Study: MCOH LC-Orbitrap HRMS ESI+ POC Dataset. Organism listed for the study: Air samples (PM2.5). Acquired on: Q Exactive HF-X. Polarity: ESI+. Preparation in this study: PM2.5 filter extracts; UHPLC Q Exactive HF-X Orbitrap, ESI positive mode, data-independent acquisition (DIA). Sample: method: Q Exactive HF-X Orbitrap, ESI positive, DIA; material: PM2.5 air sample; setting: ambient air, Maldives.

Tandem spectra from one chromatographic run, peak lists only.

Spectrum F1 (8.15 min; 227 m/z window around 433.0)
(55.055,100)
(100.116,73)
(210.149,71)
(227.176,32)
(83.093,22)
(337.212,21)
(59.061,21)
(409.231,20)
(228.160,20)
(343.307,18)
(182.154,16)
(111.044,16)
(242.175,14)
(83.057,14)
(369.239,12)
(100.079,10)
(82.073,10)
(276.728,10)
(211.153,8)
(213.178,6)
(249.158,6)
(355.223,6)
(209.165,6)
(98.100,5)
(110.060,5)
(227.677,5)
(57.070,5)
(268.214,5)

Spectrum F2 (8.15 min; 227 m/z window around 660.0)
(100.116,100)
(182.154,52)
(210.149,31)
(133.086,27)
(89.066,27)
(547.333,21)
(177.112,19)
(83.093,18)
(55.055,17)
(111.044,15)
(128.071,13)
(209.165,13)
(597.472,11)
(597.432,9)
(100.079,9)
(564.359,8)
(101.118,7)
(221.139,6)
(619.415,6)
(140.071,6)
(183.158,6)
(548.336,6)
(599.399,5)
(87.050,4)
(211.153,4)
(626.412,4)
(112.076,4)
(598.475,4)

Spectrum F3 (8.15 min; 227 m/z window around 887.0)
(847.552,100)
(825.571,85)
(210.149,75)
(848.556,48)
(826.574,41)
(100.116,22)
(182.154,21)
(209.165,17)
(849.559,14)
(827.576,11)
(128.071,11)
(719.505,11)
(211.153,9)
(112.896,8)
(228.160,7)
(140.071,6)
(111.044,5)
(227.176,5)
(164.921,4)
(720.508,4)
(863.525,4)
(493.336,4)
(245.186,3)
(850.563,3)

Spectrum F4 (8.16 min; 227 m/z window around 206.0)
(100.116,100)
(55.055,17)
(59.061,13)
(83.093,8)
(101.118,7)
(91.059,6)
(95.054,5)
(65.039,4)
(107.087,4)
(79.059,4)
(87.050,3)
(67.054,3)
(53.039,3)
(59.049,3)

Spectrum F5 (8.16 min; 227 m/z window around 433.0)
(55.055,100)
(100.116,74)
(210.149,54)
(83.093,24)
(227.176,22)
(409.231,16)
(337.212,16)
(59.061,15)
(111.044,15)
(182.154,14)
(228.160,14)
(83.057,12)
(82.073,11)
(343.307,11)
(100.079,11)
(242.175,9)
(369.239,8)
(276.728,6)
(57.070,6)
(211.153,6)
(98.100,6)
(56.058,5)
(249.157,5)
(209.165,5)
(101.118,5)
(213.178,4)
(355.223,4)
(268.214,4)

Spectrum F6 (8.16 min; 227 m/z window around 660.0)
(100.116,100)
(182.154,53)
(210.149,32)
(133.086,27)
(89.066,25)
(547.333,22)
(177.112,20)
(83.093,19)
(55.055,16)
(111.044,15)
(209.165,13)
(128.071,13)
(597.471,12)
(597.431,11)
(100.079,10)
(599.400,9)
(619.415,8)
(564.359,8)
(221.139,6)
(101.118,6)
(140.071,6)
(183.158,6)
(548.336,6)
(626.412,5)
(87.050,5)
(580.407,5)
(112.076,5)
(591.359,5)

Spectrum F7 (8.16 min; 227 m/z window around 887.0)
(847.552,100)
(825.570,84)
(210.149,78)
(848.555,50)
(826.574,40)
(100.116,21)
(182.154,20)
(209.165,17)
(849.558,14)
(719.505,12)
(827.576,12)
(128.071,11)
(211.153,10)
(228.160,9)
(112.896,8)
(140.071,6)
(111.044,5)
(720.508,5)
(227.176,5)
(164.921,4)
(245.186,4)
(863.526,4)
(493.336,4)
(96.925,4)
(114.893,3)

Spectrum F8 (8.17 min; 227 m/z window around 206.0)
(100.116,100)
(55.055,18)
(59.061,13)
(83.093,8)
(91.060,7)
(101.118,6)
(95.054,6)
(79.059,5)
(65.039,4)
(107.087,4)
(59.049,4)
(53.039,4)
(93.074,4)
(133.101,3)
(67.054,3)
(87.050,3)

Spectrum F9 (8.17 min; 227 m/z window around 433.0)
(55.055,100)
(100.116,83)
(210.149,35)
(83.093,27)
(182.154,15)
(111.044,14)
(227.176,14)
(83.057,12)
(59.061,11)
(82.073,11)
(228.160,11)
(100.079,11)
(337.212,10)
(409.231,10)
(242.175,7)
(343.307,6)
(57.070,6)
(369.239,6)
(101.118,5)
(98.100,5)
(56.058,4)
(276.728,4)
(110.060,4)
(209.165,4)
(211.153,4)
(249.157,4)
(331.746,3)
(128.071,3)

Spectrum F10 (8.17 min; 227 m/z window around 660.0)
(100.116,100)
(182.154,56)
(210.149,32)
(89.066,25)
(133.086,24)
(83.093,19)
(177.112,17)
(547.333,17)
(111.044,16)
(55.055,16)
(128.071,14)
(209.165,13)
(597.472,11)
(599.401,10)
(100.079,10)
(597.432,9)
(591.359,8)
(619.416,8)
(183.158,7)
(101.118,6)
(564.359,6)
(87.050,6)
(140.071,6)
(580.407,6)
(626.413,5)
(221.139,5)
(548.336,5)
(621.382,5)

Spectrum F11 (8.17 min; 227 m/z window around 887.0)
(847.552,100)
(825.570,78)
(210.149,78)
(848.555,49)
(826.574,38)
(100.116,22)
(182.154,19)
(209.165,18)
(849.558,14)
(128.071,12)
(827.576,11)
(719.505,11)
(211.153,10)
(112.896,10)
(228.160,9)
(140.071,6)
(111.044,6)
(164.921,6)
(227.176,5)
(720.508,5)
(863.525,4)
(96.925,4)
(493.336,4)
(245.186,4)
(114.893,4)
(850.560,3)

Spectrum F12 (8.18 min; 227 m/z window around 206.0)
(100.116,100)
(55.055,19)
(59.061,11)
(83.093,8)
(91.060,7)
(101.118,6)
(95.054,6)
(107.087,5)
(65.039,4)
(87.050,4)
(133.101,4)
(59.049,4)
(79.059,4)
(67.054,4)
(53.039,4)
(179.107,4)
(81.077,4)
(93.074,3)
(98.979,3)
